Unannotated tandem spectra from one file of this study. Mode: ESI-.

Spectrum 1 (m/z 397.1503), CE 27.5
72.9917 / 1000 | 139.0753 / 67 | 149.0596 / 32 | 167.0703 / 130 | 279.1602 / 47 | 305.1395 / 69 | 323.1499 / 48 | 397.1504 / 76

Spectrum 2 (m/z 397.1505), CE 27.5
59.0124 / 156 | 71.0122 / 27 | 72.9915 / 36 | 73.0279 / 24 | 83.0123 / 23 | 85.0278 / 23 | 95.0485 / 34 | 109.0645 / 34 | 124.9866 / 36 | 142.9972 / 157 | 154.9974 / 79 | 173.0085 / 128 | 223.1331 / 69 | 223.1696 / 40 | 233.1544 / 39 | 249.1492 / 68 | 251.1655 / 47 | 259.1340 / 47 | 261.1500 / 52 | 267.1605 / 36 | 277.1443 / 29 | 279.1232 / 53 | 279.1597 / 28 | 323.1131 / 64 | 351.1467 / 24 | 367.1400 / 633 | 368.1426 / 24 | 397.1499 / 1000

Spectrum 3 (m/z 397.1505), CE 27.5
72.9917 / 251 | 73.0281 / 88 | 111.0440 / 38 | 115.0387 / 55 | 167.0703 / 31 | 205.1227 / 39 | 207.1021 / 128 | 235.1339 / 36 | 242.9939 / 35 | 244.0013 / 40 | 249.1131 / 79 | 253.0503 / 49 | 281.0464 / 31 | 305.1396 / 68 | 323.1502 / 1000 | 324.1539 / 50 | 353.0305 / 147 | 353.1239 / 59 | 397.1506 / 38

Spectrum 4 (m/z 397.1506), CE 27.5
59.0125 / 59 | 71.0124 / 56 | 72.9917 / 68 | 73.0278 / 32 | 83.0124 / 59 | 124.9868 / 93 | 142.9975 / 320 | 154.9975 / 372 | 173.0082 / 311 | 195.1387 / 42 | 223.1338 / 54 | 249.1498 / 70 | 259.1343 / 56 | 261.1488 / 35 | 267.1606 / 47 | 277.1433 / 37 | 279.1228 / 54 | 291.1958 / 42 | 323.1148 / 115 | 353.1949 / 35 | 367.1400 / 1000 | 368.1442 / 47 | 397.1479 / 509

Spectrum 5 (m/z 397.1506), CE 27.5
59.0123 / 59 | 72.9917 / 347 | 87.0436 / 62 | 107.0492 / 39 | 165.1275 / 1000 | 166.1304 / 35 | 175.1120 / 34 | 193.1232 / 32 | 207.1026 / 39 | 217.0031 / 50 | 322.0462 / 82 | 337.0709 / 180 | 397.1509 / 945

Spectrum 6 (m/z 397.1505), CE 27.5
59.0124 / 35 | 72.9917 / 492 | 73.0281 / 180 | 87.0436 / 84 | 93.0333 / 57 | 96.9586 / 154 | 98.9544 / 139 | 109.0282 / 34 | 115.0387 / 72 | 163.1117 / 34 | 165.1277 / 87 | 177.1277 / 87 | 191.1071 / 54 | 203.1068 / 35 | 205.1228 / 191 | 207.1022 / 227 | 233.1544 / 67 | 235.1705 / 33 | 249.1131 / 866 | 250.1173 / 35 | 261.1500 / 53 | 305.1395 / 336 | 323.1501 / 1000 | 324.1528 / 52 | 397.1492 / 54

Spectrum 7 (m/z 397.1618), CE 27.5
72.0077 / 62 | 74.0233 / 120 | 116.0492 / 308 | 142.0650 / 85 | 159.0918 / 83 | 203.0819 / 1000

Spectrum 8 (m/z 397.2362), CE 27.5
59.0123 / 1000 | 61.9871 / 318 | 71.0124 / 260 | 72.9915 / 255 | 87.0072 / 462 | 93.0331 / 745 | 101.0233 / 258 | 104.9500 / 228 | 106.1466 / 221 | 173.0435 / 578 | 174.0151 / 234 | 188.8659 / 309 | 292.3180 / 300 | 355.1900 / 504 | 361.3494 / 294 | 388.0801 / 329 | 397.2344 / 349

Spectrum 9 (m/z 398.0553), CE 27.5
128.0341 / 54 | 149.0235 / 38 | 165.0006 / 401 | 166.0084 / 570 | 180.9959 / 50 | 181.0320 / 159 | 225.0223 / 1000 | 226.0252 / 39

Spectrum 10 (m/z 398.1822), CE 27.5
57.0331 / 18 | 59.0125 / 21 | 71.0124 / 168 | 71.0487 / 14 | 81.0332 / 54 | 83.0488 / 19 | 88.0390 / 466 | 96.9586 / 17 | 97.0645 / 15 | 99.0438 / 121 | 109.0645 / 80 | 115.0024 / 189 | 115.0754 / 24 | 124.0755 / 33 | 125.0596 / 21 | 132.0290 / 18 | 163.1119 / 16 | 196.0974 / 46 | 282.1709 / 18 | 283.1552 / 80 | 354.1925 / 42 | 398.1824 / 1000

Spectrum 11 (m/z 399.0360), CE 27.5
59.0123 / 67 | 71.0124 / 146 | 73.0281 / 213 | 87.0074 / 203 | 89.0232 / 54 | 96.9588 / 52 | 99.0074 / 74 | 109.0281 / 1000 | 115.0022 / 134 | 121.0281 / 78 | 135.0443 / 58 | 145.0286 / 76 | 149.0233 / 814 | 153.0183 / 776 | 159.0441 / 207 | 161.0234 / 58 | 173.0235 / 134 | 174.0311 / 64 | 179.0341 / 48 | 201.0185 / 157 | 203.0343 / 295 | 204.9982 / 387 | 245.0096 / 46 | 283.0610 / 147 | 311.0562 / 98 | 355.0463 / 824 | 356.0500 / 47 | 399.0368 / 298

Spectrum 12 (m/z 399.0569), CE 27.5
59.0124 / 93 | 71.0124 / 141 | 78.9575 / 37 | 87.0073 / 189 | 96.9589 / 56 | 96.9684 / 34 | 115.0023 / 446 | 123.0437 / 58 | 125.0231 / 47 | 135.0438 / 37 | 137.0230 / 47 | 139.0386 / 89 | 151.0390 / 140 | 163.0387 / 52 | 165.0183 / 62 | 167.0341 / 113 | 175.0238 / 1000 | 177.0184 / 83 | 191.0339 / 116 | 195.0291 / 131 | 209.0452 / 69 | 211.0236 / 49 | 223.0243 / 406 | 235.0243 / 37 | 253.0355 / 64 | 281.0303 / 424 | 381.0467 / 55 | 399.0569 / 217

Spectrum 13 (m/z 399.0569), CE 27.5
59.0125 / 74 | 71.0124 / 345 | 72.9917 / 58 | 73.0280 / 611 | 87.0073 / 64 | 89.0230 / 149 | 99.0074 / 193 | 112.9867 / 39 | 115.0023 / 278 | 142.9973 / 41 | 161.0084 / 32 | 204.9984 / 1000

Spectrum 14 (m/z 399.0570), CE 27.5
59.0124 / 116 | 71.0124 / 122 | 87.0073 / 181 | 115.0024 / 447 | 123.0438 / 57 | 127.0027 / 31 | 130.0860 / 161 | 135.0438 / 36 | 139.0388 / 90 | 151.0388 / 118 | 160.0153 / 72 | 163.0387 / 49 | 165.0182 / 58 | 167.0338 / 88 | 175.0239 / 1000 | 177.0183 / 69 | 180.0291 / 43 | 191.0342 / 116 | 195.0290 / 124 | 209.0450 / 48 | 211.0244 / 49 | 219.0299 / 53 | 223.0244 / 386 | 253.0352 / 63 | 281.0304 / 398 | 351.0352 / 32 | 381.0476 / 58 | 399.0544 / 198

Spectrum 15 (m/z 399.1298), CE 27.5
96.9587 / 48 | 149.0597 / 182 | 149.0960 / 82 | 175.0756 / 260 | 193.0502 / 133 | 193.0863 / 1000 | 237.0766 / 458 | 399.1339 / 254

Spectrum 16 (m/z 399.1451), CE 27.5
65.9971 / 61 | 81.0331 / 307 | 95.0124 / 88 | 107.0125 / 249 | 108.0205 / 39 | 123.0075 / 120 | 125.0231 / 305 | 151.0026 / 1000

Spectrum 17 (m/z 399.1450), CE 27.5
59.0123 / 86 | 65.9970 / 59 | 67.0175 / 54 | 79.0176 / 35 | 81.0330 / 220 | 95.0124 / 113 | 107.0126 / 132 | 108.0203 / 246 | 109.0281 / 408 | 123.0072 / 121 | 125.0232 / 338 | 151.0026 / 1000 | 152.0104 / 762 | 153.0182 / 515 | 245.1205 / 32

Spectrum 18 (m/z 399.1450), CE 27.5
65.9971 / 56 | 67.0175 / 61 | 81.0331 / 222 | 95.0124 / 96 | 107.0126 / 123 | 108.0203 / 58 | 109.0283 / 97 | 123.0075 / 127 | 125.0232 / 317 | 151.0026 / 1000 | 153.0182 / 36 | 399.1446 / 162

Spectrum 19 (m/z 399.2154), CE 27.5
119.0489 / 75 | 121.0283 / 50 | 133.0646 / 32 | 273.2226 / 1000 | 274.2264 / 44 | 317.2124 / 947 | 318.2159 / 41

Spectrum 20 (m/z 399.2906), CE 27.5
106.0411 / 46 | 119.0489 / 154 | 121.0282 / 61 | 133.0647 / 54 | 355.3008 / 964 | 356.3044 / 40 | 399.2906 / 1000

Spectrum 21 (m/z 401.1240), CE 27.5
59.0124 / 71 | 71.0123 / 45 | 89.0229 / 53 | 93.0331 / 27 | 95.0124 / 178 | 109.0282 / 41 | 121.0281 / 55 | 123.0074 / 134 | 123.0435 / 25 | 124.0152 / 28 | 149.0237 / 48 | 163.0389 / 49 | 171.1013 / 43 | 177.0185 / 171 | 177.0548 / 29 | 178.0262 / 210 | 179.0342 / 84 | 191.0342 / 36 | 192.0420 / 118 | 193.0500 / 218 | 194.0571 / 27 | 209.0814 / 31 | 327.0858 / 35 | 329.2336 / 104 | 341.1078 / 78 | 371.0770 / 362 | 386.1009 / 432 | 401.1240 / 1000

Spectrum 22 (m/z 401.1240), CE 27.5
59.0124 / 71 | 71.0123 / 45 | 89.0229 / 53 | 93.0331 / 27 | 95.0124 / 178 | 109.0282 / 41 | 121.0281 / 55 | 123.0074 / 134 | 123.0435 / 25 | 124.0152 / 28 | 149.0237 / 48 | 163.0389 / 49 | 171.1013 / 43 | 177.0185 / 171 | 177.0548 / 29 | 178.0262 / 210 | 179.0342 / 84 | 191.0342 / 36 | 192.0420 / 118 | 193.0500 / 218 | 194.0571 / 27 | 209.0814 / 31 | 327.0858 / 35 | 329.2336 / 104 | 341.1078 / 78 | 371.0770 / 362 | 386.1009 / 432 | 401.1240 / 1000

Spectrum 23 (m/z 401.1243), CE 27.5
93.0331 / 48 | 95.0489 / 33 | 121.0282 / 72 | 123.0438 / 74 | 149.0233 / 222 | 150.0311 / 37 | 161.0235 / 44 | 177.0184 / 987 | 178.0262 / 986 | 179.0339 / 145 | 191.0343 / 51 | 192.0420 / 1000 | 193.0498 / 681 | 194.0569 / 75 | 209.0813 / 200 | 401.1237 / 140

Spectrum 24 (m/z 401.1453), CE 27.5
59.0124 / 1000 | 89.0229 / 37 | 146.0362 / 220 | 161.0595 / 81 | 164.0468 / 158 | 179.0704 / 629 | 341.1095 / 47

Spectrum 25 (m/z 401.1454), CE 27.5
59.0124 / 1000 | 71.0124 / 62 | 74.0233 / 54 | 75.0073 / 37 | 89.0230 / 74 | 101.0231 / 41 | 115.0864 / 49 | 119.0339 / 32 | 130.0861 / 45 | 146.0363 / 212 | 161.0597 / 70 | 164.0469 / 164 | 179.0704 / 661 | 267.0988 / 112 | 341.1093 / 131 | 366.1669 / 109 | 383.1946 / 91

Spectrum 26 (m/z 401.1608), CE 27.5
59.0124 / 40 | 65.9971 / 59 | 67.0174 / 41 | 81.0331 / 273 | 95.0125 / 91 | 107.0125 / 131 | 108.0203 / 310 | 109.0282 / 233 | 121.0281 / 40 | 123.0075 / 121 | 125.0231 / 329 | 151.0026 / 956 | 152.0104 / 1000 | 153.0183 / 301 | 343.1191 / 41 | 401.1604 / 143

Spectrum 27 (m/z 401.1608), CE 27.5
65.9971 / 61 | 67.0175 / 48 | 81.0331 / 242 | 95.0124 / 95 | 107.0125 / 120 | 108.0206 / 37 | 121.0283 / 34 | 123.0075 / 128 | 125.0231 / 317 | 151.0026 / 1000 | 152.0100 / 38 | 401.1609 / 61

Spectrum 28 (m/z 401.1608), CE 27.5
59.0124 / 82 | 65.9970 / 38 | 67.0174 / 40 | 71.0124 / 32 | 81.0331 / 218 | 89.0232 / 38 | 95.0125 / 90 | 107.0124 / 128 | 108.0203 / 37 | 121.0281 / 88 | 123.0074 / 119 | 125.0232 / 315 | 151.0025 / 1000 | 152.0091 / 36 | 341.1091 / 71 | 401.1594 / 67

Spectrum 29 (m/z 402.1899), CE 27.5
61.9870 / 70 | 93.0332 / 51 | 106.0412 / 42 | 119.0489 / 86 | 121.0280 / 66 | 133.0646 / 36 | 273.2225 / 1000 | 274.2261 / 61 | 317.2122 / 805 | 318.2157 / 50 | 329.2489 / 90 | 330.2520 / 188 | 358.2464 / 55 | 402.1895 / 112

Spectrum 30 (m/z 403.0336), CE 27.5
96.9587 / 1000 | 305.0667 / 34

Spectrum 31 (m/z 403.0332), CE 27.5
78.9576 / 63 | 96.9587 / 1000 | 125.0231 / 35 | 305.0667 / 70

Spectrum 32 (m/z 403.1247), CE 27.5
59.0125 / 56 | 87.0073 / 100 | 108.0203 / 260 | 123.0439 / 127 | 152.0104 / 599 | 167.0340 / 1000 | 403.1250 / 157

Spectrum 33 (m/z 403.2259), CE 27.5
59.0125 / 256 | 61.9869 / 50 | 78.9576 / 250 | 96.9686 / 40 | 111.0439 / 94 | 117.0334 / 486 | 118.0409 / 56 | 119.0489 / 602 | 121.0280 / 200 | 123.0440 / 54 | 145.0283 / 1000 | 152.9947 / 444 | 162.0316 / 90 | 163.0389 / 190 | 191.1068 / 67 | 211.8178 / 33 | 247.1715 / 33 | 345.2427 / 40 | 385.1738 / 40

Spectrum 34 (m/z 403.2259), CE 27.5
59.0125 / 256 | 61.9869 / 50 | 78.9576 / 250 | 96.9686 / 40 | 111.0439 / 94 | 117.0334 / 486 | 118.0409 / 56 | 119.0489 / 602 | 121.0280 / 200 | 123.0440 / 54 | 145.0283 / 1000 | 152.9947 / 444 | 162.0316 / 90 | 163.0389 / 190 | 191.1068 / 67 | 211.8178 / 33 | 247.1715 / 33 | 345.2427 / 40 | 385.1738 / 40

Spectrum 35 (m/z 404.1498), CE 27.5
58.0284 / 116 | 74.0233 / 169 | 86.0233 / 64 | 87.0549 / 68 | 99.0549 / 181 | 128.0340 / 449 | 135.0552 / 43 | 141.0658 / 53 | 143.0450 / 666 | 145.0602 / 36 | 146.0446 / 53 | 153.0660 / 48 | 160.0062 / 183 | 166.0974 / 32 | 167.0452 / 51 | 177.0331 / 74 | 179.0453 / 138 | 206.0817 / 210 | 210.0881 / 129 | 254.0780 / 190 | 272.0890 / 319 | 288.0663 / 96 | 306.0765 / 1000 | 307.0799 / 59

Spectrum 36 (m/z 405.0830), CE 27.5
57.0332 / 36 | 59.0124 / 522 | 83.0125 / 32 | 89.0229 / 31 | 97.0281 / 85 | 109.0281 / 98 | 111.0438 / 67 | 123.0074 / 47 | 124.0150 / 32 | 125.0232 / 642 | 137.0233 / 282 | 139.0389 / 166 | 164.0104 / 63 | 165.0184 / 213 | 167.0339 / 152 | 175.0393 / 36 | 177.0187 / 32 | 177.0547 / 50 | 179.0342 / 178 | 183.1019 / 372 | 203.0341 / 39 | 219.0658 / 143 | 221.0452 / 85 | 261.0771 / 47 | 305.0669 / 1000 | 306.0706 / 50 | 405.0825 / 270

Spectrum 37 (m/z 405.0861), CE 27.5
59.0124 / 166 | 71.0124 / 67 | 87.0073 / 86 | 96.9587 / 61 | 101.0231 / 36 | 115.0023 / 36 | 139.9926 / 928 | 155.0161 / 1000 | 161.0446 / 65 | 175.0238 / 101 | 249.0619 / 57

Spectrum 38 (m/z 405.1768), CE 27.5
59.0124 / 986 | 71.0124 / 35 | 183.1019 / 1000

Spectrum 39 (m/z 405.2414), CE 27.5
59.0124 / 61 | 72.9916 / 135 | 78.9576 / 485 | 96.9681 / 70 | 119.0490 / 51 | 121.0283 / 35 | 152.9947 / 1000 | 171.0054 / 42 | 203.1432 / 47 | 205.1593 / 31 | 227.1432 / 35 | 233.1540 / 87 | 243.1386 / 34 | 245.1548 / 35 | 261.1495 / 51 | 299.2382 / 85 | 305.1398 / 40 | 325.2538 / 37 | 343.2640 / 43 | 349.1288 / 49 | 361.2746 / 78

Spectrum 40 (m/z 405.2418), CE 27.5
59.0124 / 114 | 72.9917 / 193 | 78.9577 / 279 | 106.0412 / 136 | 107.0488 / 64 | 119.0489 / 371 | 121.0282 / 193 | 133.0649 / 100 | 152.9948 / 550 | 177.1278 / 100 | 205.1228 / 514 | 217.1592 / 79 | 219.1392 / 93 | 219.1748 / 64 | 231.1400 / 64 | 231.1752 / 1000 | 233.1543 / 71 | 245.1908 / 264 | 247.1700 / 585 | 261.1863 / 214 | 299.2376 / 207 | 313.2543 / 578 | 317.2484 / 143 | 325.2538 / 557 | 331.2641 / 114 | 343.2641 / 386 | 359.2606 / 193 | 361.2750 / 843

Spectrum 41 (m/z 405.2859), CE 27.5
59.0124 / 1000 | 271.2282 / 32

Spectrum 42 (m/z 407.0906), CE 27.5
59.0125 / 72 | 72.9917 / 788 | 73.0281 / 92 | 113.0231 / 78 | 117.0697 / 132 | 123.0437 / 62 | 135.0804 / 68 | 159.0441 / 82 | 161.0595 / 124 | 175.1125 / 70 | 217.1588 / 86 | 229.1595 / 272 | 235.1699 / 75 | 245.1543 / 129 | 247.1699 / 111 | 255.1388 / 68 | 257.1548 / 96 | 271.1336 / 73 | 273.1494 / 150 | 275.1650 / 96 | 289.1447 / 109 | 291.1606 / 89 | 301.1456 / 90 | 319.1550 / 228 | 333.1348 / 111 | 335.1498 / 114 | 351.1451 / 1000 | 363.1450 / 192

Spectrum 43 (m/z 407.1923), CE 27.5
59.0124 / 1000 | 71.0126 / 40 | 101.0230 / 39 | 347.1721 / 45 | 365.1804 / 34 | 407.1913 / 165

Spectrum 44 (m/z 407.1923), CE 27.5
59.0124 / 1000

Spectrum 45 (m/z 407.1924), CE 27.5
59.0124 / 1000

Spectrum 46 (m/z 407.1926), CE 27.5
59.0124 / 1000 | 71.0124 / 98 | 89.0230 / 168 | 101.0230 / 60 | 113.0231 / 49 | 119.0337 / 77 | 179.0553 / 95 | 347.1717 / 57

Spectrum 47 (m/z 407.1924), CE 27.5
59.0124 / 1000 | 71.0124 / 184 | 72.9917 / 45 | 73.0280 / 66 | 85.0280 / 102 | 89.0229 / 98 | 96.9588 / 37 | 101.0230 / 185 | 113.0231 / 103 | 119.0340 / 35 | 161.0446 / 190 | 245.0454 / 91 | 347.1711 / 414 | 369.1200 / 38

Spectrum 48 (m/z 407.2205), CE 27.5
78.9576 / 973 | 96.9681 / 96 | 152.9947 / 1000 | 171.0054 / 751 | 407.2210 / 47

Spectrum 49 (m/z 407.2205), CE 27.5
78.9576 / 948 | 96.9682 / 76 | 152.9948 / 1000 | 171.0054 / 625 | 247.2059 / 35 | 275.2017 / 91 | 361.2747 / 43 | 363.2902 / 70 | 407.2214 / 110

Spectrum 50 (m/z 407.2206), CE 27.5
78.9576 / 477 | 96.9682 / 56 | 152.9947 / 1000 | 171.0055 / 41 | 351.1446 / 32 | 407.2209 / 89

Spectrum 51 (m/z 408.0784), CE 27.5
59.0124 / 83 | 61.9869 / 1000 | 96.9587 / 275 | 123.0439 / 61 | 138.0307 / 46 | 139.0389 / 724 | 241.0023 / 102 | 301.0930 / 548 | 345.0834 / 34

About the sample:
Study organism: Ginkgo biloba
Mass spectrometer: Q Exactive
Title: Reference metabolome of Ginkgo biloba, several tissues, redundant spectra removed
